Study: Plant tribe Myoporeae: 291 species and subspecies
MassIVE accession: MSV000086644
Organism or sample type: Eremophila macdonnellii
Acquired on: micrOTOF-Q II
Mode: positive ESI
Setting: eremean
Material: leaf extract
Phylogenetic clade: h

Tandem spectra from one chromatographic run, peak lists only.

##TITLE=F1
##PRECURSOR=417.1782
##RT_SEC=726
"peak_mz","Relative intensity"
"151.075","90"
"166.062","15"
"181.087","75"
"189.090","71"
"201.090","29"
"202.096","18"
"203.107","21"
"204.075","30"
"219.102","70"
"220.104","18"
"231.097","49"
"261.113","16"
"313.108","17"
"328.127","100"
"329.135","33"
"341.136","14"
"350.150","24"
"381.164","21"
//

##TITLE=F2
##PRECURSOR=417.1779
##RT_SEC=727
"peak_mz","Relative intensity"
"151.075","100"
"174.067","17"
"181.087","77"
"189.091","78"
"201.092","25"
"203.108","20"
"204.077","27"
"219.102","70"
"231.102","38"
"249.113","16"
"261.111","32"
"313.109","16"
"328.130","86"
"329.133","26"
"338.150","16"
"341.139","20"
"350.155","25"
"381.165","19"
//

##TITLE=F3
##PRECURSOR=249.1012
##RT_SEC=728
"peak_mz","Relative intensity"
"145.064","20"
"146.070","8"
"151.071","8"
"158.070","13"
"159.042","11"
"173.061","14"
"174.067","79"
"175.072","14"
"187.073","15"
"188.084","56"
"189.089","100"
"190.095","17"
"201.087","42"
"202.099","8"
"203.067","10"
"204.078","33"
"219.098","12"
"231.100","12"
//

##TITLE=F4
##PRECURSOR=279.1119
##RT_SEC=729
"peak_mz","Relative intensity"
"145.065","19"
"159.082","7"
"173.059","7"
"187.075","4"
"188.083","100"
"189.054","15"
"189.090","24"
"201.050","3"
"202.096","6"
"203.069","6"
"204.079","84"
"205.082","10"
"216.074","4"
"218.093","9"
"219.101","78"
"220.103","13"
"231.101","64"
"232.105","10"
//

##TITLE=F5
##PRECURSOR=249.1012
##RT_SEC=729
"peak_mz","Relative intensity"
"145.066","16"
"151.075","7"
"158.074","19"
"173.060","18"
"174.068","79"
"175.076","8"
"187.078","7"
"188.082","86"
"189.088","100"
"190.099","13"
"201.090","45"
"202.098","6"
"202.131","7"
"203.065","8"
"204.079","31"
"218.088","10"
"219.097","14"
"231.100","19"
//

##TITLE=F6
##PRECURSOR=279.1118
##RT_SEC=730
"peak_mz","Relative intensity"
"145.064","16"
"159.081","6"
"173.060","5"
"187.074","8"
"188.083","100"
"189.054","15"
"189.087","18"
"198.067","4"
"201.054","5"
"202.101","6"
"203.070","3"
"204.078","83"
"205.080","13"
"218.091","8"
"219.102","75"
"220.107","9"
"231.102","58"
"232.106","8"
//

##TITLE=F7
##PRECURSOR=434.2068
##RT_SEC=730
"peak_mz","Relative intensity"
"81.032","15"
"151.074","85"
"177.088","16"
"181.084","66"
"189.090","64"
"201.091","21"
"203.108","21"
"204.081","18"
"205.087","12"
"219.102","100"
"220.106","16"
"231.101","30"
"233.114","14"
"249.111","25"
"328.133","17"
"329.134","12"
"369.176","16"
"381.170","14"
//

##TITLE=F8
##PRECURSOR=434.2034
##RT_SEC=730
"peak_mz","Relative intensity"
"151.076","91"
"181.086","54"
"189.090","54"
"190.095","11"
"201.089","20"
"203.108","14"
"204.080","16"
"207.103","13"
"219.102","100"
"220.106","23"
"231.101","32"
"233.117","10"
"249.113","21"
"261.112","12"
"328.125","12"
"329.136","11"
"369.164","13"
"381.165","14"
//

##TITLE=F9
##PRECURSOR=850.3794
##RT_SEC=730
"peak_mz","Relative intensity"
"169.085","2"
"189.089","4"
"219.099","11"
"220.108","4"
"231.102","3"
"249.112","37"
"250.115","4"
"279.123","100"
"280.126","16"
"328.133","4"
"369.167","3"
"381.169","4"
"399.178","48"
"400.180","12"
"417.190","36"
"418.191","8"
"434.213","14"
"435.226","2"
//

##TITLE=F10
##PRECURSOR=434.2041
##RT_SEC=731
"peak_mz","Relative intensity"
"151.075","85"
"177.091","13"
"181.087","64"
"189.091","52"
"201.092","18"
"203.104","23"
"204.079","17"
"207.101","9"
"219.101","100"
"220.106","14"
"231.104","35"
"233.114","15"
"249.112","28"
"328.130","14"
"329.133","10"
"369.169","16"
"381.167","14"
"399.187","8"
//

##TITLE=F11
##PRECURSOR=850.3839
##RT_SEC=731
"peak_mz","Relative intensity"
"151.072","4"
"189.089","5"
"219.099","13"
"231.108","3"
"249.110","40"
"250.117","4"
"279.122","100"
"280.126","12"
"281.125","2"
"328.128","4"
"369.170","3"
"381.173","3"
"399.181","50"
"400.177","13"
"417.188","37"
"418.188","10"
"434.224","10"
"435.215","4"
//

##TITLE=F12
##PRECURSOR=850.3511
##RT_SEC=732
"peak_mz","Relative intensity"
"151.074","3"
"169.083","3"
"189.085","4"
"219.099","15"
"220.106","3"
"249.114","33"
"250.115","8"
"279.122","100"
"280.124","12"
"281.120","2"
"282.126","3"
"328.126","4"
"399.179","42"
"400.184","9"
"400.273","3"
"417.187","28"
"418.193","11"
"434.224","12"
//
